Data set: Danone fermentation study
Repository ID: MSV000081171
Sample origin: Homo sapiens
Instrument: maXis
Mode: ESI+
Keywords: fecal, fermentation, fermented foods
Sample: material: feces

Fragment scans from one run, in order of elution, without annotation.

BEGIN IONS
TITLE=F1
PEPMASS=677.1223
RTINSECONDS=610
115.0756 20
117.0885 35
166.1205 16
185.1169 36
247.8173 26
267.1856 33
305.8728 26
315.2000 25
325.2209 16
329.1984 20
337.1038 437
338.1069 66
345.7354 22
364.2531 16
365.1362 999
366.1366 114
379.7588 16
387.2412 16
389.2473 17
390.2555 16
394.7484 16
409.2562 20
475.2905 24
481.3127 29
496.8332 25
503.3270 39
634.1785 19
646.0891 17
663.4456 20
673.4496 41
673.7814 25
674.4583 20
675.4521 48
675.5594 16
677.1258 237
END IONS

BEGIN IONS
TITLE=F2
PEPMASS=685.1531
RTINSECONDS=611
81.0300 462
117.0891 999
157.1075 245
175.1319 447
186.1252 525
215.1448 564
233.1747 392
244.1633 353
247.8288 323
273.1837 317
305.8715 287
331.2255 245
344.9043 510
366.1416 229
380.2474 329
389.2506 362
467.3064 489
505.3271 329
621.4100 579
667.4564 284
679.4730 235
685.1519 610
END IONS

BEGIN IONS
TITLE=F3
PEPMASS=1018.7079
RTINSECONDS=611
87.0418 54
99.0792 25
101.0946 31
117.0873 31
175.1195 20
233.1805 33
365.1382 21
445.2766 26
563.3740 20
575.0600 26
677.4667 20
679.4691 28
738.5110 30
795.5476 46
835.6089 25
851.5533 29
853.5745 30
854.5917 32
911.6404 48
972.7000 28
989.6967 33
990.1770 48
990.6946 32
992.8400 21
994.6753 23
995.1970 23
996.1957 23
1007.2421 27
1015.1229 27
1015.2283 67
1015.7300 105
1016.1352 34
1016.2305 225
1016.4673 33
1016.7338 195
1018.7097 999
END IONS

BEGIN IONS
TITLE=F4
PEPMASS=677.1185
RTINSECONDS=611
81.0304 29
81.0685 23
87.0433 40
99.0826 29
101.0922 40
115.0744 47
117.0884 37
157.1267 43
215.1446 19
227.8055 19
233.1832 36
264.1818 28
267.1887 42
291.2118 18
295.8681 31
305.2126 19
337.1065 515
338.1086 101
351.2239 21
365.1365 999
365.2314 27
366.1372 172
367.1393 38
438.2912 28
439.1984 23
445.2730 22
447.2892 24
467.3120 22
496.3306 21
543.7352 19
563.3829 25
631.4013 18
661.4473 18
675.4467 61
675.5020 23
677.1200 183
END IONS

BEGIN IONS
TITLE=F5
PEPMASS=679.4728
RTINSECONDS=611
117.0887 49
135.0982 14
175.1310 29
206.1406 15
216.1494 12
227.8088 16
247.8290 36
248.1732 14
272.1769 13
302.2091 14
306.1952 17
337.0556 17
337.1055 450
338.1040 71
365.1358 999
366.0490 14
366.1389 128
367.1338 19
389.2484 14
409.2733 19
447.2924 17
495.2776 15
505.3340 20
551.3267 13
563.3613 13
603.4234 15
622.4181 14
631.3965 22
663.4726 25
676.4615 20
676.7890 89
677.1208 243
677.4075 122
677.4470 90
677.5258 14
677.7842 49
END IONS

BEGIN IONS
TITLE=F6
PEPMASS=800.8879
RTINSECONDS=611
87.0423 999
101.0927 240
117.0882 435
145.0905 278
175.1309 227
186.1238 180
241.8429 254
257.1628 180
302.2030 240
310.2256 190
319.2042 310
322.1438 199
345.2108 199
371.2344 190
467.3033 236
554.3704 231
679.4694 204
787.1841 227
791.3582 204
795.5417 467
797.5337 338
797.6440 190
797.6766 227
799.2469 490
800.8892 874
END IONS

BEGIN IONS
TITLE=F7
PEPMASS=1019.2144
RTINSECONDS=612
87.0418 14
99.0800 23
117.0913 32
175.1326 14
215.1443 15
233.1873 13
337.1010 31
387.2311 14
563.3860 13
618.4041 18
622.4422 13
738.4999 28
793.5278 22
795.5330 13
851.5724 13
853.5920 33
854.5939 15
893.5941 15
932.6578 18
989.6905 40
990.1919 33
1014.7548 14
1015.2214 90
1015.7181 74
1016.0963 20
1016.2269 225
1016.4601 15
1016.5651 16
1016.6370 21
1016.7266 252
1017.1016 20
1017.2261 154
1017.5582 36
1017.6970 392
1019.2132 999
END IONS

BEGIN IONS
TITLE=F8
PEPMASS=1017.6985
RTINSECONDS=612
81.0305 106
87.0410 115
99.0797 97
175.1300 69
233.1775 66
261.1629 67
291.2166 67
313.2006 55
337.1046 81
447.2974 50
563.3776 103
564.3782 67
619.4096 71
621.4260 76
679.4513 89
680.4596 88
737.4835 67
795.5473 90
843.9857 54
853.5987 51
912.6327 82
913.6309 50
988.6740 64
994.7118 86
995.1584 69
1010.7847 63
1014.0613 50
1014.6961 57
1015.2045 225
1015.5459 58
1015.7075 376
1017.6929 999
END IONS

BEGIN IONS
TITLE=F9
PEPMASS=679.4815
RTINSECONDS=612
99.0804 29
115.0740 22
117.0903 40
175.1326 40
186.1234 28
244.1646 27
247.8263 30
331.2331 20
337.1041 429
338.1087 53
365.0704 38
365.1346 999
366.1407 250
367.1379 44
380.2472 21
390.2551 19
397.2638 22
409.2686 16
437.2812 30
447.2933 32
495.2642 29
516.3524 18
561.3530 28
563.3766 24
574.3856 21
621.4197 25
631.4022 25
663.4443 38
676.1285 32
676.4836 22
676.7176 36
676.7842 201
677.1201 160
677.4156 97
677.4534 135
677.7925 86
END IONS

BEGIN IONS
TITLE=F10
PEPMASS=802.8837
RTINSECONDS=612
87.0442 208
99.0797 59
100.0836 74
115.0733 79
145.0840 49
337.1050 112
439.2892 50
474.2789 49
505.3363 67
545.3727 57
561.3627 97
619.4077 50
621.4341 52
679.4750 48
686.1423 76
783.5322 88
783.8810 118
784.2211 51
787.2072 52
787.8680 52
799.2314 70
799.4734 99
799.5580 147
799.9103 51
800.0518 53
800.2419 77
800.4604 67
800.5584 353
800.8816 254
801.2253 323
802.8821 999
END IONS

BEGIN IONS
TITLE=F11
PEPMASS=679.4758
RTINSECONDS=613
87.0427 52
99.0798 22
101.0946 30
115.0734 24
117.0898 60
175.1300 41
186.1250 19
229.1429 26
233.1817 36
244.1686 41
247.8346 49
267.1797 24
285.8680 21
313.1940 26
337.1041 597
338.1084 105
365.1351 999
366.1404 357
367.1428 32
383.2500 25
389.2485 41
408.2582 23
409.2676 28
409.7804 23
438.2891 25
438.7869 24
496.3355 26
612.9270 20
631.4048 36
661.4442 20
663.4568 29
676.7926 150
677.1223 208
677.4097 130
677.4639 131
677.7988 69
END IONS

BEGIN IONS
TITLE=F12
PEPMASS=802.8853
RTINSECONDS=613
87.0416 120
117.0881 86
175.1299 58
200.1225 57
215.1519 37
243.1833 37
287.1825 37
447.2910 69
467.3207 54
573.3589 34
621.4286 67
783.5319 88
795.5350 43
796.4967 35
796.5576 52
799.2255 44
799.5508 92
799.6191 36
800.5541 218
800.8840 162
801.2290 165
802.8859 999
END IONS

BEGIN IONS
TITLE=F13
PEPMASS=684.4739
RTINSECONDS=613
87.0420 254
115.0733 254
117.0898 999
157.1209 315
175.1308 488
186.1244 304
215.1437 342
233.1762 248
244.1655 261
248.1704 274
267.1742 232
273.1884 286
305.8726 425
363.9152 333
371.2408 340
387.2373 268
389.2527 380
409.2685 488
438.2924 347
447.2894 322
467.3113 362
496.3361 254
505.3351 333
525.8566 248
619.4042 281
621.4181 484
679.4651 434
684.4683 410
END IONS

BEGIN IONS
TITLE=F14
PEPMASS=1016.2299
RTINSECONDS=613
87.0418 299
99.0804 90
115.0731 233
117.0907 149
158.1216 88
175.1297 175
233.1735 90
291.2125 94
319.2126 102
337.1045 100
371.2413 97
389.2495 151
447.3010 139
505.3393 119
563.3672 141
621.4175 215
679.4554 103
737.5053 153
795.5358 102
796.5424 103
853.5872 147
854.6209 88
911.6275 97
994.6871 129
995.1804 111
995.6415 94
995.6827 205
1008.7082 92
1011.8530 97
1012.1785 92
1013.2524 129
1013.7509 157
1014.2441 235
1016.2195 999
END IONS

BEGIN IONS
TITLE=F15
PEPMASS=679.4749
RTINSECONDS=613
81.0307 49
87.0426 44
99.0788 56
108.0849 23
115.0741 32
117.0897 91
175.1320 40
233.1706 28
247.8278 83
248.1619 26
267.1775 53
302.2055 23
337.1047 485
338.1092 105
365.1349 999
366.1403 299
367.1454 22
389.2478 36
409.2658 42
438.2878 45
447.2957 43
467.3033 25
495.2670 25
496.3315 35
554.3757 25
603.4102 39
632.4216 28
661.4486 22
663.4592 34
675.9354 26
676.4499 30
676.7851 196
677.1246 247
677.4076 186
677.4517 150
677.7900 50
END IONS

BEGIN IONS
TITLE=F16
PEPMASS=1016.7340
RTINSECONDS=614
87.0423 587
99.0788 300
115.0770 161
117.0900 385
118.0928 128
186.1248 128
203.1232 137
215.1515 148
389.2467 213
447.2968 168
448.2990 215
505.3270 242
563.3729 164
621.4114 204
661.4417 123
679.4595 358
737.4995 150
795.5452 202
827.2483 121
853.5923 231
854.6013 146
907.8213 123
911.6224 119
970.6955 125
994.6935 190
995.1826 217
995.6792 282
1012.7289 175
1013.2303 159
1013.7364 233
1014.2388 148
1014.7546 148
1015.2103 508
1016.7339 999
END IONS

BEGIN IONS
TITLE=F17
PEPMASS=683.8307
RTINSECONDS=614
81.0281 500
87.0421 309
99.0794 431
117.0894 962
175.1314 362
186.1255 339
215.1440 765
233.1714 367
248.1640 384
267.1792 358
273.1880 334
286.8611 345
305.8694 362
325.2165 360
331.2233 302
337.1026 521
338.1101 461
365.1357 999
366.1366 922
389.2519 450
409.2708 315
447.2896 604
467.3109 352
496.3311 495
505.3355 354
525.3508 369
563.3760 369
621.4162 604
679.4600 564
679.8082 444
680.4697 673
END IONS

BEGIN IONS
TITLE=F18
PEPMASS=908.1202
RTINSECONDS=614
81.0305 43
87.0406 66
157.1232 86
180.9874 38
266.1469 44
319.2264 53
412.0216 46
445.8040 62
524.8655 48
544.8556 47
561.5523 37
568.3958 42
581.4150 38
615.4125 42
704.9554 43
784.5560 46
837.0445 38
863.6016 60
864.5681 39
874.0649 58
884.6052 99
885.0965 70
885.6108 57
903.6332 70
904.1133 65
904.1578 117
904.3073 51
904.6181 112
905.0579 58
905.1440 278
905.6456 227
905.7431 68
906.1445 180
906.4965 43
908.1169 999
END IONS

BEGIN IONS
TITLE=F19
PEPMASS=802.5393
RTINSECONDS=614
81.0295 84
87.0424 90
117.0923 56
157.1230 97
175.1306 65
186.1210 74
200.1170 77
291.2180 48
325.2153 74
475.2974 49
487.3322 61
496.3155 61
583.9044 63
650.4461 50
670.9476 60
738.5101 54
783.8630 54
784.2053 71
784.5433 55
795.5441 59
795.8873 56
796.5485 62
799.5580 109
800.5541 188
800.8895 343
802.5425 999
END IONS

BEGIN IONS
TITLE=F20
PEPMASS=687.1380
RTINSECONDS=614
81.0280 20
99.0781 28
101.0954 17
117.0898 49
157.1218 19
175.1310 33
186.1220 21
215.1439 19
244.1664 21
247.8304 25
248.1679 17
267.1780 35
273.1872 18
286.8589 16
306.2070 18
325.2223 18
389.2540 18
438.2900 31
438.7893 19
447.2950 21
496.3301 19
505.3367 28
563.3740 21
621.4169 32
622.4178 18
679.4590 40
680.4657 21
684.4662 16
684.8097 29
685.1494 57
685.4390 152
687.1377 999
END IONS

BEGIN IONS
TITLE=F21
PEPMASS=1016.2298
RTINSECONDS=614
87.0423 787
99.0753 92
117.0884 237
157.1229 178
175.1329 195
186.1259 103
203.1310 92
331.2091 121
389.2603 135
563.3792 251
564.3778 132
621.4247 275
679.4661 162
737.4946 179
738.5071 169
795.5550 253
853.5861 195
854.5903 132
911.6244 97
931.6310 133
969.6795 234
970.6793 121
994.6776 290
995.1827 270
996.1928 114
1012.1786 99
1012.7326 92
1013.2166 140
1013.7365 130
1014.2596 140
1016.2341 999
END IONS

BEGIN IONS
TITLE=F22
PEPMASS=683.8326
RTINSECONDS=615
87.0430 598
117.0903 616
175.1292 559
215.1465 547
233.1725 637
244.1701 441
247.8303 609
267.1752 351
273.1862 367
302.2112 429
325.2177 388
337.1080 422
351.2238 438
365.1395 999
366.1417 734
367.1467 376
380.2454 341
389.2535 395
409.2711 399
438.2894 401
447.2908 789
467.3098 533
496.3287 500
505.3337 404
525.3495 413
525.8595 376
554.3656 395
621.4217 695
679.4584 999
680.4603 632
END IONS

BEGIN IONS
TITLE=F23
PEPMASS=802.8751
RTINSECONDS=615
81.0306 74
87.0425 264
117.0910 73
233.1737 54
295.8577 58
305.8669 55
447.2955 51
524.8555 47
564.3887 55
582.3983 48
583.3907 56
612.4088 48
622.4292 56
684.9775 50
699.4673 64
737.4999 49
749.7653 53
783.5455 97
784.1976 70
795.8911 60
798.8980 55
799.5539 68
799.5936 77
800.2008 49
800.5538 226
800.8106 51
800.8970 438
801.2299 427
802.8766 999
END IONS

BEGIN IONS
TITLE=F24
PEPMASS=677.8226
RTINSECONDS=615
81.0281 43
99.0786 57
101.0945 45
115.0739 38
117.0905 104
157.1199 43
215.1474 35
228.8212 35
233.1735 45
244.1633 38
247.8293 65
302.2067 47
337.1047 665
338.1093 72
365.1352 999
366.1362 269
367.1406 32
380.2484 47
389.2481 63
408.2555 37
409.2680 37
429.2870 32
438.2854 67
438.7867 33
439.2019 45
447.2959 65
467.3102 50
505.3358 30
525.3517 57
525.8600 52
554.3768 40
621.4155 45
663.4492 59
675.4658 50
675.5405 34
675.9554 51
END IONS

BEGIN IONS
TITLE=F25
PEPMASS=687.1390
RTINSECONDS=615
81.0298 18
87.0425 18
99.0796 25
101.0950 20
117.0893 36
157.1213 20
175.1325 19
186.1244 35
215.1430 31
233.1752 20
244.1650 15
247.8263 15
267.1761 28
273.1827 16
286.8575 16
305.8747 14
325.2222 14
331.2245 16
380.2470 16
389.2521 18
409.2665 17
438.2909 15
447.2974 24
467.3057 16
467.8121 13
505.3338 17
563.3775 23
621.4202 22
679.4733 28
684.4741 16
684.8109 21
685.1516 44
685.4386 471
687.1395 999
END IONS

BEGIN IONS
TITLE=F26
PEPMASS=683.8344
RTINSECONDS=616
81.0304 592
87.0435 687
99.0797 701
115.0737 473
117.0906 995
175.1333 453
186.1243 558
215.1443 413
244.1675 588
247.8255 407
267.1776 457
305.8719 391
365.1338 840
366.1420 623
383.1398 465
389.2522 834
409.2702 465
438.2895 749
439.2091 810
447.2885 467
448.2937 435
467.3115 656
495.2639 997
496.2746 431
496.3351 395
503.3263 389
505.3326 614
525.3500 403
551.3325 709
563.3813 512
607.3906 457
621.4162 779
663.4570 894
664.4603 999
679.4604 852
END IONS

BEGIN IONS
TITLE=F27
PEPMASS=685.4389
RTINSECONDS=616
81.0302 10
87.0414 13
99.0797 12
101.0948 10
117.0899 19
157.1037 9
157.1228 9
175.1313 16
186.1252 10
215.1456 15
233.1736 10
244.1682 8
247.8296 12
267.1776 17
273.1861 11
305.8717 14
325.2195 10
344.9037 9
380.2498 9
389.2507 9
409.2697 10
438.2880 8
447.2907 8
467.3105 12
563.3774 11
621.4181 7
679.4681 29
679.8096 11
685.4386 999
END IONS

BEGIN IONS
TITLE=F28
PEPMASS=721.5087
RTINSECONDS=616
157.1218 10
327.0737 33
383.1429 44
419.2589 49
439.2012 34
440.2066 11
495.2702 93
496.2728 21
497.2774 11
551.3344 55
552.3362 47
607.3979 47
608.3934 25
663.3787 13
663.4590 139
664.4686 48
675.4966 121
676.5035 42
685.4374 999
686.4412 92
703.4465 17
718.1628 11
718.7506 11
719.9960 12
721.5084 142
END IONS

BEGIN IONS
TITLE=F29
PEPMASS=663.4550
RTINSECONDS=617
81.0292 41
101.0687 25
117.0876 54
161.1351 26
175.1310 34
209.1349 27
228.8207 31
244.1733 47
247.8344 34
251.0456 137
307.1113 45
311.2969 46
327.0786 368
328.0824 42
349.7157 29
383.0807 27
383.1400 364
384.1465 91
385.1396 47
429.2844 25
439.2056 330
440.2084 91
495.2061 45
495.2671 890
496.2719 276
497.2727 30
551.3299 689
552.3327 260
553.3438 43
583.3975 28
583.4324 29
607.3935 452
608.3967 186
661.4593 121
661.9519 50
663.4582 999
END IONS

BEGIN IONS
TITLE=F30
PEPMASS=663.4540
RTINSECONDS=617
87.0421 20
115.0749 20
117.0926 28
147.1190 26
251.0477 128
305.8664 42
307.1140 44
325.1792 17
327.0797 334
328.0833 79
329.0938 22
363.8805 21
383.1406 370
384.1402 96
389.2440 20
439.2040 500
440.2069 164
495.2680 735
496.2687 280
496.8372 17
497.2697 47
551.2640 46
551.3306 594
552.3367 287
553.3258 22
559.5357 24
585.4418 20
607.3913 351
608.3369 19
608.3945 240
609.3801 28
609.7502 18
610.4078 17
648.1138 22
661.4634 71
663.4569 999
END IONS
